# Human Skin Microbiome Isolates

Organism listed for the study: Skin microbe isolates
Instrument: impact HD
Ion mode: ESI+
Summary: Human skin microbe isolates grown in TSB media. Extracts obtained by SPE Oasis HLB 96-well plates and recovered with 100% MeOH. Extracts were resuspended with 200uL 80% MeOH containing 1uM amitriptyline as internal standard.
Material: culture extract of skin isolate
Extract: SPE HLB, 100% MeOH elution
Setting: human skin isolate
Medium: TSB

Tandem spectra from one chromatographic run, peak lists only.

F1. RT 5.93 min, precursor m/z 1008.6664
{"ms2": [[685.4507,1.000],[1008.6656,0.970],[441.2654,0.459],[686.4543,0.397],[568.3940,0.344],[455.3052,0.336],[227.1571,0.291],[324.2056,0.265],[437.2953,0.248],[328.1757,0.235],[342.2137,0.193],[667.4585,0.187],[554.3543,0.170],[895.5800,0.160]]}

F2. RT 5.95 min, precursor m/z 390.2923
{"ms2": [[120.0501,1.000],[166.0617,0.268],[121.0532,0.107],[103.0211,0.056],[131.0214,0.034],[167.0645,0.030],[149.0326,0.020]]}

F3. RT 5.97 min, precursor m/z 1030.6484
{"ms2": [[1030.6483,1.000],[707.4374,0.006],[523.8038,0.005]]}

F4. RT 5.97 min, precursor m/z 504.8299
{"ms2": [[503.3102,1.000],[502.3751,0.377],[501.3741,0.142],[199.1597,0.132],[86.0600,0.129],[227.1567,0.116],[201.1008,0.097],[324.2057,0.082],[459.3206,0.080],[328.1745,0.073],[389.2406,0.073],[441.3045,0.068],[485.2960,0.063],[229.0984,0.058]]}

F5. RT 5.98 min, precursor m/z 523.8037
{"ms2": [[523.8032,1.000],[467.2586,0.530],[467.7568,0.265],[401.7101,0.259],[365.7162,0.234],[468.2617,0.165],[411.2152,0.147],[362.1908,0.140],[402.2088,0.102],[366.2153,0.100],[366.7237,0.086],[514.7949,0.073],[362.6893,0.072],[469.2542,0.070]]}

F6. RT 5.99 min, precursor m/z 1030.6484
{"ms2": [[1030.6482,1.000],[707.4328,0.006],[786.4620,0.006]]}

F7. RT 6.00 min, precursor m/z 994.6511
{"ms2": [[994.6486,1.000],[671.4330,0.628],[441.2672,0.564],[328.1757,0.344],[227.1570,0.322],[324.2054,0.270],[672.4368,0.266],[455.3043,0.210],[568.3922,0.188],[342.2160,0.177],[667.4614,0.174],[976.6390,0.173],[437.2894,0.164],[550.3829,0.159]]}

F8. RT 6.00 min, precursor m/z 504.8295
{"ms2": [[503.3087,1.000],[502.3774,0.245],[501.3707,0.112],[459.3193,0.100],[86.0608,0.093],[199.1596,0.083],[485.2962,0.079],[227.1581,0.076],[389.2336,0.071],[201.1009,0.055],[195.1532,0.054],[441.3084,0.052],[342.2139,0.052],[324.2072,0.047]]}

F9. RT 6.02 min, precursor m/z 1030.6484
{"ms2": [[1030.6484,1.000],[786.4665,0.007],[707.4338,0.006]]}

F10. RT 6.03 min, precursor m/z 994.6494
{"ms2": [[994.6506,1.000],[671.4333,0.952],[441.2668,0.663],[227.1583,0.368],[328.1752,0.356],[672.4395,0.328],[685.4525,0.302],[455.3052,0.278],[554.3661,0.271],[324.2041,0.252],[342.2216,0.232],[437.2957,0.224],[667.4626,0.215],[976.6276,0.202]]}

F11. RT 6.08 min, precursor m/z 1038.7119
{"ms2": [[467.3439,1.000],[685.4514,0.824],[580.4310,0.797],[441.2645,0.647],[354.2551,0.551],[686.4557,0.353],[227.1575,0.276],[679.4993,0.276],[468.3457,0.250],[328.1760,0.224],[581.4349,0.212],[459.2739,0.155],[442.2682,0.147],[554.3563,0.130]]}

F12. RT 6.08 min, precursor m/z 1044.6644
{"ms2": [[1044.6642,1.000],[687.4526,0.008],[468.3465,0.007],[469.3463,0.006],[685.4549,0.006],[441.2676,0.006],[442.2692,0.005],[686.4559,0.005],[582.4350,0.005],[467.3450,0.005]]}

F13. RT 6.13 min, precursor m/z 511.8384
{"ms2": [[199.1591,1.000],[86.0608,0.930],[227.1570,0.879],[338.2222,0.835],[201.1013,0.726],[209.1692,0.619],[441.2650,0.582],[328.1730,0.542],[342.1908,0.484],[356.2334,0.453],[229.0977,0.428],[130.0197,0.356],[102.0209,0.353],[84.0072,0.318]]}

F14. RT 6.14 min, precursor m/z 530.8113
{"ms2": [[530.8114,1.000],[474.2677,0.692],[372.7230,0.379],[408.7210,0.329],[474.7686,0.266],[409.2188,0.202],[362.1903,0.196],[373.2242,0.154],[475.2693,0.131],[86.0595,0.127],[362.6908,0.101],[417.7289,0.087],[418.2232,0.083],[360.2121,0.060]]}

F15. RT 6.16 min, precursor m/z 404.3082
{"ms2": [[120.0504,1.000],[166.0613,0.277],[121.0532,0.125],[150.0323,0.040],[103.0222,0.038],[250.1582,0.035]]}

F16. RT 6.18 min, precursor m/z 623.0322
{"ms2": [[540.0035,1.000],[623.0316,0.869],[477.9849,0.376],[558.0152,0.332],[393.9633,0.238],[475.9894,0.209],[455.9814,0.206],[413.9685,0.145],[415.9654,0.133],[331.9424,0.110],[541.0061,0.095],[351.9498,0.094],[289.9286,0.067],[457.9783,0.058]]}

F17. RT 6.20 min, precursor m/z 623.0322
{"ms2": [[540.0040,1.000],[623.0323,0.767],[477.9848,0.406],[558.0147,0.324],[393.9629,0.245],[475.9893,0.223],[455.9825,0.204],[413.9698,0.174],[415.9649,0.142],[331.9428,0.133],[351.9499,0.095],[541.0057,0.083],[289.9299,0.077],[457.9777,0.076]]}

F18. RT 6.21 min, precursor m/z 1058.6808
{"ms2": [[1058.6805,1.000]]}

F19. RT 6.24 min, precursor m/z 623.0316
{"ms2": [[540.0043,1.000],[623.0317,0.875],[477.9856,0.378],[558.0150,0.335],[393.9627,0.235],[475.9895,0.230],[455.9823,0.202],[413.9698,0.148],[415.9654,0.130],[331.9434,0.104],[351.9498,0.096],[541.0072,0.092],[289.9299,0.068],[457.9789,0.057]]}

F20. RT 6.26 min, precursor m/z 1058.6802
{"ms2": [[1058.6801,1.000],[707.4349,0.005]]}

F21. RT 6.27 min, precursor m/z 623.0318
{"ms2": [[540.0036,1.000],[623.0317,0.822],[477.9849,0.346],[558.0152,0.316],[393.9629,0.214],[455.9810,0.194],[475.9887,0.193],[413.9698,0.133],[415.9663,0.127],[331.9425,0.111],[541.0071,0.083],[351.9505,0.078],[457.9781,0.056],[353.9467,0.054]]}

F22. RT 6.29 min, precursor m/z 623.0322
{"ms2": [[540.0032,1.000],[623.0314,0.849],[477.9847,0.368],[558.0141,0.308],[393.9628,0.220],[475.9881,0.206],[455.9816,0.190],[413.9702,0.147],[415.9653,0.114],[331.9425,0.105],[541.0055,0.096],[457.9771,0.073],[289.9290,0.071],[351.9498,0.068]]}

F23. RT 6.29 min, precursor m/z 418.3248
{"ms2": [[120.0506,1.000],[166.0621,0.269],[121.0529,0.114],[131.0170,0.052],[149.0333,0.052]]}

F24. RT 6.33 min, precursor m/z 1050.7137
{"ms2": [[699.4671,1.000],[1050.7139,0.837],[455.2815,0.527],[342.1918,0.369],[596.4258,0.359],[700.4695,0.335],[483.3394,0.304],[227.1572,0.261],[465.3270,0.222],[937.6246,0.215],[352.2382,0.215],[1046.6698,0.203],[709.5122,0.200],[568.3685,0.161]]}

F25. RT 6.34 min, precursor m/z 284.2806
{"ms2": [[284.2795,1.000],[88.0410,0.104],[130.0943,0.043],[93.0339,0.038],[214.1965,0.035],[69.0314,0.034],[116.0784,0.034]]}

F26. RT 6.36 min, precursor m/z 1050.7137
{"ms2": [[699.4672,1.000],[1050.7141,0.814],[455.2813,0.615],[342.1924,0.406],[596.4250,0.375],[700.4696,0.363],[227.1567,0.359],[483.3394,0.354],[352.2386,0.276],[465.3280,0.253],[937.6281,0.216],[370.2501,0.211],[568.3697,0.210],[86.0607,0.178]]}

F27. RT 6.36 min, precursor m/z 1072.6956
{"ms2": [[1072.6958,1.000],[1058.6792,0.014],[1059.6899,0.010]]}

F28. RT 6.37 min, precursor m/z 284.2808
{"ms2": [[284.2792,1.000],[88.0394,0.100],[102.0588,0.094],[130.0938,0.049],[116.0758,0.043],[135.0891,0.036],[109.0689,0.028],[100.0428,0.028],[158.1242,0.027]]}

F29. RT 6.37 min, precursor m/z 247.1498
{"ms2": [[124.0568,1.000],[154.0460,0.204],[148.0598,0.203],[165.0882,0.135],[120.0507,0.125],[107.0296,0.106],[125.0592,0.074],[70.0267,0.055],[98.0269,0.050],[83.0253,0.038]]}

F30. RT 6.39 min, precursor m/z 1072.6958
{"ms2": [[1072.6947,1.000],[1058.6826,0.032],[1059.6864,0.022],[721.4560,0.007],[1060.6794,0.005]]}

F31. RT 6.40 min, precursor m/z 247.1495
{"ms2": [[124.0566,1.000],[148.0595,0.265],[154.0469,0.251],[120.0493,0.112],[107.0260,0.112],[125.0590,0.107],[165.0880,0.077],[98.0260,0.065],[83.0250,0.054],[70.0251,0.047],[149.0624,0.045]]}

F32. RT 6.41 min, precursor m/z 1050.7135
{"ms2": [[1050.7125,1.000],[685.4499,0.751],[699.4688,0.456],[441.2650,0.355],[227.1569,0.333],[455.2813,0.327],[342.1914,0.308],[686.4531,0.286],[937.6277,0.214],[497.3563,0.211],[596.4268,0.205],[610.4420,0.205],[700.4692,0.190],[709.5132,0.189]]}

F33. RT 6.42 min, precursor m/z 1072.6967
{"ms2": [[1072.6960,1.000],[1058.6791,0.028],[1059.6783,0.014],[707.4343,0.006],[828.5141,0.006],[1060.6740,0.005]]}

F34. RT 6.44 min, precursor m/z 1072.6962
{"ms2": [[1072.6962,1.000],[1058.6919,0.008],[1059.6830,0.005]]}

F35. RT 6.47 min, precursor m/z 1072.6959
{"ms2": [[1072.6953,1.000],[707.4332,0.008],[1058.6807,0.007],[1059.6897,0.005]]}

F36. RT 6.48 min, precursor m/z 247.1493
{"ms2": [[124.0567,1.000],[148.0605,0.197],[154.0468,0.177],[120.0508,0.126],[165.0896,0.078],[107.0274,0.064],[125.0606,0.063],[83.0225,0.044],[153.0407,0.044],[98.0271,0.038],[149.0644,0.031]]}

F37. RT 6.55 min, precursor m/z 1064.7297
{"ms2": [[685.4503,1.000],[1064.7308,0.720],[441.2632,0.475],[1060.6853,0.429],[686.4534,0.348],[624.4590,0.329],[511.3712,0.271],[227.1572,0.269],[380.2694,0.248],[328.1749,0.207],[1061.6842,0.184],[342.1942,0.175],[493.3574,0.168],[723.5288,0.148]]}

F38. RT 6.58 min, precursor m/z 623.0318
{"ms2": [[540.0034,1.000],[623.0311,0.833],[477.9852,0.387],[558.0147,0.330],[393.9628,0.258],[475.9893,0.240],[455.9821,0.226],[413.9691,0.173],[415.9653,0.164],[331.9427,0.137],[351.9499,0.103],[541.0059,0.102],[289.9298,0.085],[457.9771,0.067]]}

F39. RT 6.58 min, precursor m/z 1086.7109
{"ms2": [[1086.7111,1.000],[1058.6769,0.008],[842.5244,0.007]]}

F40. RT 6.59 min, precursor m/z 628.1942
{"ms2": [[355.0587,1.000],[284.9958,0.667],[223.0443,0.578],[299.0484,0.514],[356.0609,0.429],[225.0240,0.280],[300.0484,0.230],[359.0175,0.217],[224.0446,0.165],[357.0579,0.165],[625.0354,0.153],[285.9954,0.150],[371.0886,0.141],[73.0079,0.115]]}

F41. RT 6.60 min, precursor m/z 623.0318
{"ms2": [[540.0033,1.000],[623.0313,0.774],[477.9848,0.396],[558.0145,0.358],[475.9888,0.238],[393.9632,0.231],[455.9829,0.197],[413.9694,0.163],[415.9655,0.150],[331.9420,0.132],[541.0062,0.097],[351.9496,0.085],[289.9298,0.081],[457.9772,0.079]]}

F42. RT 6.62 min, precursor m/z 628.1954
{"ms2": [[355.0582,1.000],[284.9967,0.477],[356.0610,0.448],[223.0419,0.421],[299.0480,0.390],[225.0241,0.365],[625.0378,0.306],[281.0408,0.213],[266.9825,0.208],[359.0197,0.192],[224.0457,0.154],[357.0630,0.153],[283.2478,0.130],[286.9910,0.130]]}

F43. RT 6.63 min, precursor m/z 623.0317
{"ms2": [[540.0035,1.000],[623.0313,0.811],[477.9849,0.418],[558.0144,0.341],[475.9897,0.258],[393.9624,0.251],[455.9813,0.203],[620.4111,0.170],[413.9703,0.149],[415.9655,0.148],[331.9417,0.135],[620.9127,0.111],[351.9492,0.098],[541.0059,0.093]]}

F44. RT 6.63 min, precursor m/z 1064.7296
{"ms2": [[685.4506,1.000],[1064.7258,0.723],[441.2661,0.405],[1060.6874,0.371],[624.4594,0.339],[227.1582,0.319],[686.4529,0.318],[511.3719,0.297],[380.2692,0.229],[951.6428,0.199],[554.3566,0.198],[493.3610,0.191],[398.2781,0.169],[328.1760,0.168]]}

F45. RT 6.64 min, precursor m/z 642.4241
{"ms2": [[642.4233,1.000],[283.2489,0.069],[640.5812,0.029],[177.0892,0.028],[144.0477,0.023],[89.0242,0.022],[311.2826,0.021],[166.0648,0.017],[188.0795,0.016],[133.0574,0.013],[83.0508,0.012],[523.4777,0.012],[378.2053,0.011],[71.0460,0.011]]}

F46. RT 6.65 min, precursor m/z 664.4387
{"ms2": [[664.4379,1.000],[495.4346,0.213],[283.2500,0.086],[311.2826,0.072],[89.0246,0.061],[551.3237,0.050],[133.0567,0.046],[523.4656,0.045],[622.0355,0.045],[662.4962,0.043],[177.0846,0.040],[524.4807,0.040],[607.3923,0.040],[662.5356,0.038]]}

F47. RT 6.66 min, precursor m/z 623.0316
{"ms2": [[540.0040,1.000],[623.0313,0.780],[477.9851,0.406],[558.0150,0.338],[475.9889,0.241],[393.9629,0.232],[620.4105,0.213],[455.9820,0.210],[413.9696,0.165],[620.9119,0.157],[415.9653,0.141],[331.9425,0.125],[351.9496,0.094],[541.0050,0.091]]}

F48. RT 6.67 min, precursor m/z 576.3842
{"ms2": [[576.3829,1.000],[177.0892,0.023],[133.0587,0.022],[144.0496,0.019],[89.0233,0.015],[166.0674,0.010],[221.1166,0.009],[188.0801,0.009],[573.3956,0.008],[499.3571,0.008],[377.2016,0.007],[525.2872,0.007],[421.2285,0.006],[569.3263,0.006]]}

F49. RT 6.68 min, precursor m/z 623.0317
{"ms2": [[540.0040,1.000],[623.0323,0.801],[477.9845,0.363],[558.0152,0.322],[475.9893,0.245],[455.9821,0.234],[393.9617,0.225],[413.9700,0.167],[415.9668,0.134],[331.9429,0.132],[620.4096,0.102],[541.0078,0.102],[351.9511,0.101],[620.9119,0.067]]}

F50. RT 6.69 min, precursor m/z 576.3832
{"ms2": [[576.3826,1.000],[133.0568,0.034],[89.0251,0.026],[144.0493,0.018],[166.0653,0.016],[177.0872,0.016],[377.2023,0.013],[221.1195,0.013],[188.0767,0.011],[569.3136,0.009],[239.2200,0.009],[574.5346,0.008],[283.1591,0.008]]}

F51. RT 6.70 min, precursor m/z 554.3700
{"ms2": [[554.3691,1.000],[551.6290,0.027],[133.0562,0.025],[551.4998,0.023],[144.0487,0.022],[89.0251,0.019],[552.5083,0.018],[166.0657,0.017],[229.1351,0.014],[177.0872,0.013],[183.1257,0.011],[299.0459,0.011],[211.1259,0.011],[109.0689,0.010]]}

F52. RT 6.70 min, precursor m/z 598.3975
{"ms2": [[598.3953,1.000],[177.0885,0.049],[596.6093,0.032],[133.0585,0.028],[144.0496,0.025],[312.3166,0.018],[310.3045,0.018],[89.0241,0.017],[595.5946,0.017],[333.1780,0.016],[211.1294,0.015],[311.2892,0.015]]}

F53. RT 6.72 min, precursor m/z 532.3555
{"ms2": [[532.3549,1.000],[495.2942,0.040],[361.1810,0.034],[133.0566,0.028],[89.0239,0.027],[417.2469,0.021],[377.2090,0.018],[166.0645,0.017],[177.0906,0.012],[473.3121,0.010],[474.3239,0.008],[377.1788,0.007],[526.2913,0.007]]}

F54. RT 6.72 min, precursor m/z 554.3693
{"ms2": [[554.3692,1.000],[551.5010,0.090],[552.5065,0.050],[229.1360,0.048],[551.6266,0.046],[177.0893,0.031],[552.6339,0.028],[89.0241,0.025],[133.0581,0.022],[85.0642,0.021],[95.0515,0.021],[283.2459,0.020],[183.1295,0.019],[188.0814,0.018]]}

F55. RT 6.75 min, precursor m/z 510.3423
{"ms2": [[510.3402,1.000],[283.2493,0.111],[256.2461,0.108],[133.0580,0.043],[177.0881,0.041],[257.2491,0.039],[144.0488,0.035],[481.2632,0.034],[507.3219,0.034],[407.2336,0.033],[102.0604,0.030],[109.0677,0.029],[371.7856,0.029]]}

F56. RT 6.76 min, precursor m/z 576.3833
{"ms2": [[576.3827,1.000],[166.0654,0.017],[361.1834,0.017],[417.2491,0.014],[236.9280,0.014],[177.0909,0.013]]}

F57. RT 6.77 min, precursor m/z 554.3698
{"ms2": [[554.3696,1.000],[551.5028,0.072],[355.0609,0.060],[552.5017,0.060],[551.6263,0.050],[229.1374,0.042],[144.0488,0.032],[552.6282,0.028],[89.0233,0.025],[211.1228,0.023],[326.1977,0.022],[299.0493,0.020],[123.0896,0.019],[244.1122,0.018]]}

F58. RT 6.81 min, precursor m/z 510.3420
{"ms2": [[510.3405,1.000],[256.2466,0.171],[283.2488,0.062],[133.0555,0.037],[495.4392,0.033],[89.0211,0.031],[507.3270,0.030],[371.7856,0.028]]}

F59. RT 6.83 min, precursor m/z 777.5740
{"ms2": [[777.5743,1.000],[523.4748,0.095],[190.8790,0.027],[95.0506,0.026],[355.0592,0.025]]}

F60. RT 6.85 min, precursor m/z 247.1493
{"ms2": [[124.0568,1.000],[148.0597,0.244],[120.0502,0.107],[154.0461,0.090],[165.0885,0.085],[125.0602,0.074],[107.0285,0.060],[98.0266,0.045],[83.0220,0.042],[153.0424,0.034],[65.9924,0.029],[149.0593,0.027],[70.0261,0.026]]}

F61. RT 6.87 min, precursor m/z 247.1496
{"ms2": [[124.0569,1.000],[148.0602,0.237],[120.0506,0.160],[107.0281,0.095],[165.0887,0.075],[154.0488,0.073],[98.0253,0.043],[125.0628,0.038],[83.0235,0.030],[189.0911,0.023]]}

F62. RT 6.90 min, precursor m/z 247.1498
{"ms2": [[124.0570,1.000],[148.0599,0.249],[120.0506,0.120],[165.0876,0.109],[154.0469,0.104],[107.0271,0.084],[98.0247,0.076],[125.0605,0.064],[83.0243,0.046],[70.0261,0.024]]}

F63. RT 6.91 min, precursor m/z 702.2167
{"ms2": [[355.0593,1.000],[299.0477,0.532],[359.0182,0.492],[223.0444,0.438],[356.0612,0.431],[284.9962,0.397],[194.9801,0.336],[357.0579,0.276],[371.0927,0.262],[225.0246,0.204],[429.0809,0.189],[281.0363,0.170],[360.0190,0.150],[300.0472,0.146]]}

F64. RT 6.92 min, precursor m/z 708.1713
{"ms2": [[708.1703,1.000],[537.4836,0.163],[357.0596,0.136],[361.0175,0.093],[360.0215,0.084],[194.9808,0.083],[286.9930,0.080],[358.0555,0.079],[299.0479,0.077],[538.4921,0.075],[356.0629,0.062],[223.0467,0.060],[551.3223,0.058],[301.0453,0.057]]}

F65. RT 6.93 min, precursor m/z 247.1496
{"ms2": [[124.0569,1.000],[148.0606,0.365],[165.0885,0.124],[120.0500,0.116],[154.0483,0.080],[107.0308,0.069],[98.0248,0.061],[149.0643,0.042],[70.0258,0.041],[153.0405,0.039],[125.0615,0.029],[83.0235,0.025],[245.1056,0.023],[172.0862,0.022]]}

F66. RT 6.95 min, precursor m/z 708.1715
{"ms2": [[708.1730,1.000],[537.4854,0.256],[356.0620,0.155],[357.0583,0.138],[299.0492,0.129],[194.9815,0.127],[301.0474,0.123],[358.0578,0.097],[361.0200,0.093],[360.0174,0.088],[565.5214,0.082],[538.4854,0.078],[223.0440,0.077],[551.3276,0.072]]}

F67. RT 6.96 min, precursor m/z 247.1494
{"ms2": [[124.0569,1.000],[148.0603,0.195],[120.0496,0.111],[165.0887,0.096],[107.0291,0.074],[154.0471,0.062],[83.0249,0.044],[125.0633,0.041],[149.0602,0.034],[189.0895,0.030],[98.0268,0.028],[172.0877,0.027]]}

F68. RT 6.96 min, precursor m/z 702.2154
{"ms2": [[194.9801,1.000],[355.0597,0.820],[299.0477,0.443],[359.0199,0.376],[223.0451,0.284],[284.9958,0.266],[356.0617,0.222],[509.4503,0.211],[300.0461,0.186],[225.0255,0.178],[341.0095,0.166],[429.0847,0.158],[371.0936,0.150],[357.0543,0.148]]}

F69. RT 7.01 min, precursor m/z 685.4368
{"ms2": [[685.4398,1.000],[194.9823,0.056],[510.4548,0.049],[495.4347,0.028],[398.3523,0.022],[496.4550,0.021],[511.4617,0.021],[311.2841,0.021],[355.0664,0.021],[125.1004,0.017]]}

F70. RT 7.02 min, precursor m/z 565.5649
{"ms2": [[310.2982,1.000],[282.2650,0.849],[311.3011,0.243],[327.3256,0.207],[281.2819,0.192],[299.2896,0.164],[283.2689,0.130],[309.3126,0.109],[312.3080,0.077],[565.5625,0.057],[300.2956,0.053],[328.3294,0.049],[284.2809,0.049],[313.3179,0.030]]}

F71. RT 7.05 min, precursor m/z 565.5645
{"ms2": [[310.2985,1.000],[282.2651,0.922],[311.3012,0.269],[327.3232,0.186],[299.2916,0.178],[281.2806,0.172],[283.2680,0.168],[309.3157,0.141],[328.3279,0.065],[312.3073,0.062],[565.5663,0.042],[300.2962,0.041],[284.2822,0.031]]}

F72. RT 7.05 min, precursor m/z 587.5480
{"ms2": [[587.5476,1.000],[558.0150,0.109],[585.4485,0.044],[586.0428,0.035],[437.1830,0.026],[393.9623,0.021],[227.1869,0.019],[455.9724,0.018]]}

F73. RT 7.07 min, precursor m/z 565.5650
{"ms2": [[282.2646,1.000],[310.2979,0.923],[283.2684,0.306],[311.3031,0.229],[299.2929,0.207],[327.3253,0.199],[281.2811,0.168],[309.3142,0.159],[328.3311,0.079],[312.3091,0.055],[284.2745,0.048],[565.5704,0.046],[300.2982,0.042]]}

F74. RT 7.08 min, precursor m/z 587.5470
{"ms2": [[587.5487,1.000],[558.0140,0.134],[585.4316,0.057],[586.0455,0.048],[475.9852,0.039],[455.9861,0.024],[148.0338,0.018],[190.8800,0.017]]}

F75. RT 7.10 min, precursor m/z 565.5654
{"ms2": [[310.2975,1.000],[282.2649,0.928],[283.2667,0.208],[299.2905,0.200],[311.3017,0.199],[281.2814,0.175],[327.3256,0.163],[309.3123,0.131],[328.3312,0.045],[300.2964,0.041],[565.5598,0.034],[312.3023,0.026]]}

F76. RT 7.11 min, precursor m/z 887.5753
{"ms2": [[887.5746,1.000],[645.3479,0.111],[646.3462,0.026],[299.2487,0.018],[300.2444,0.015],[194.9832,0.011],[647.3499,0.010],[524.4717,0.007],[525.4792,0.007],[523.4651,0.005]]}

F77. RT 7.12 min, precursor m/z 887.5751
{"ms2": [[887.5748,1.000],[645.3452,0.105],[646.3494,0.034],[299.2440,0.030],[300.2495,0.012],[524.4714,0.012],[523.4717,0.008],[631.3261,0.008],[647.3571,0.006],[194.9806,0.005]]}

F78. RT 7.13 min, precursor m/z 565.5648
{"ms2": [[282.2649,1.000],[310.2974,0.960],[311.2996,0.250],[283.2672,0.217],[327.3256,0.199],[309.3131,0.188],[299.2915,0.175],[281.2801,0.172],[300.2952,0.064],[328.3260,0.049],[312.3037,0.047],[565.5595,0.040],[284.2744,0.032]]}

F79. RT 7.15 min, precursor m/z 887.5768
{"ms2": [[887.5762,1.000],[645.3474,0.107],[646.3528,0.037],[299.2442,0.027],[631.3270,0.014],[523.4707,0.013],[300.2514,0.013],[524.4754,0.010],[632.3391,0.010],[525.4720,0.007],[194.9809,0.006],[647.3651,0.005],[347.0818,0.005]]}

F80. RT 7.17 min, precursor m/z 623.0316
{"ms2": [[540.0037,1.000],[623.0318,0.813],[477.9844,0.417],[558.0146,0.340],[475.9903,0.268],[393.9629,0.257],[455.9824,0.224],[415.9661,0.166],[413.9692,0.162],[331.9431,0.140],[541.0064,0.114],[351.9502,0.089],[289.9286,0.085],[291.9246,0.061]]}

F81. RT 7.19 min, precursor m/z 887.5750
{"ms2": [[887.5757,1.000],[645.3470,0.075],[646.3562,0.031],[631.3307,0.023],[300.2458,0.016],[299.2440,0.016],[523.4703,0.014],[194.9854,0.013],[659.3641,0.011],[632.3370,0.011],[524.4763,0.010],[285.2291,0.010],[647.3633,0.008],[717.4731,0.007]]}

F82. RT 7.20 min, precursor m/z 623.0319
{"ms2": [[540.0041,1.000],[623.0313,0.806],[477.9857,0.407],[558.0154,0.352],[393.9630,0.282],[475.9897,0.244],[455.9828,0.215],[413.9700,0.155],[415.9652,0.147],[331.9429,0.126],[351.9491,0.091],[541.0052,0.090],[289.9292,0.076],[457.9778,0.071]]}

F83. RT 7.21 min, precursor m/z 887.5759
{"ms2": [[887.5745,1.000],[645.3475,0.098],[646.3553,0.023],[299.2474,0.020],[194.9796,0.020],[524.4755,0.020],[659.3615,0.017],[300.2462,0.013],[631.3286,0.009],[523.4700,0.008]]}

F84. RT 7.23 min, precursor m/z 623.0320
{"ms2": [[540.0039,1.000],[623.0315,0.727],[477.9848,0.400],[558.0147,0.340],[393.9632,0.257],[475.9889,0.244],[455.9826,0.205],[413.9704,0.165],[415.9650,0.146],[331.9425,0.144],[351.9498,0.090],[541.0055,0.084],[289.9294,0.075],[457.9796,0.071]]}

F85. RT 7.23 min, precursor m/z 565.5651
{"ms2": [[282.2647,1.000],[310.2987,0.930],[311.3016,0.218],[283.2683,0.216],[299.2925,0.179],[309.3138,0.154],[281.2810,0.152],[327.3248,0.149],[328.3286,0.068],[300.2954,0.043],[312.3059,0.040],[565.5641,0.038],[284.2739,0.035]]}

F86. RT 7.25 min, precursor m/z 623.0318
{"ms2": [[540.0032,1.000],[623.0317,0.768],[477.9851,0.377],[558.0147,0.349],[393.9629,0.252],[475.9889,0.232],[455.9823,0.215],[413.9706,0.153],[331.9426,0.153],[415.9663,0.146],[541.0075,0.105],[351.9507,0.098],[289.9302,0.085],[457.9783,0.076]]}

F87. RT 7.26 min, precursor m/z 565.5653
{"ms2": [[310.2987,1.000],[282.2651,0.928],[311.3005,0.260],[283.2687,0.204],[281.2800,0.151],[299.2921,0.143],[309.3144,0.138],[327.3249,0.135],[300.2959,0.051],[328.3285,0.044],[312.3056,0.042],[565.5649,0.029],[284.2733,0.024]]}

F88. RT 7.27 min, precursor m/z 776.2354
{"ms2": [[355.0605,1.000],[359.0195,0.512],[299.0489,0.501],[356.0594,0.340],[371.0919,0.281],[284.9949,0.274],[223.0434,0.247],[357.0584,0.219],[429.0813,0.156],[360.0198,0.149],[225.0248,0.148],[300.0490,0.144],[341.0062,0.133],[281.0373,0.116]]}

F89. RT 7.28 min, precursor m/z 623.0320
{"ms2": [[540.0037,1.000],[623.0321,0.817],[477.9857,0.397],[558.0153,0.350],[393.9625,0.236],[455.9822,0.221],[475.9899,0.213],[415.9662,0.155],[413.9697,0.151],[331.9433,0.129],[351.9501,0.090],[541.0064,0.082],[289.9303,0.076],[457.9770,0.071]]}

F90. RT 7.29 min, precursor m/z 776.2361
{"ms2": [[355.0603,1.000],[299.0484,0.445],[359.0188,0.419],[356.0606,0.334],[223.0441,0.292],[371.0919,0.273],[284.9950,0.263],[357.0569,0.218],[429.0827,0.178],[281.0377,0.165],[225.0245,0.130],[300.0480,0.111],[167.0320,0.099],[341.0067,0.099]]}

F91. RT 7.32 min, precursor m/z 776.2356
{"ms2": [[355.0598,1.000],[299.0475,0.523],[356.0610,0.426],[284.9946,0.389],[359.0209,0.347],[223.0441,0.335],[371.0909,0.273],[357.0594,0.258],[429.0794,0.209],[360.0185,0.188],[341.0063,0.164],[167.0318,0.154],[225.0235,0.137],[297.0718,0.136]]}
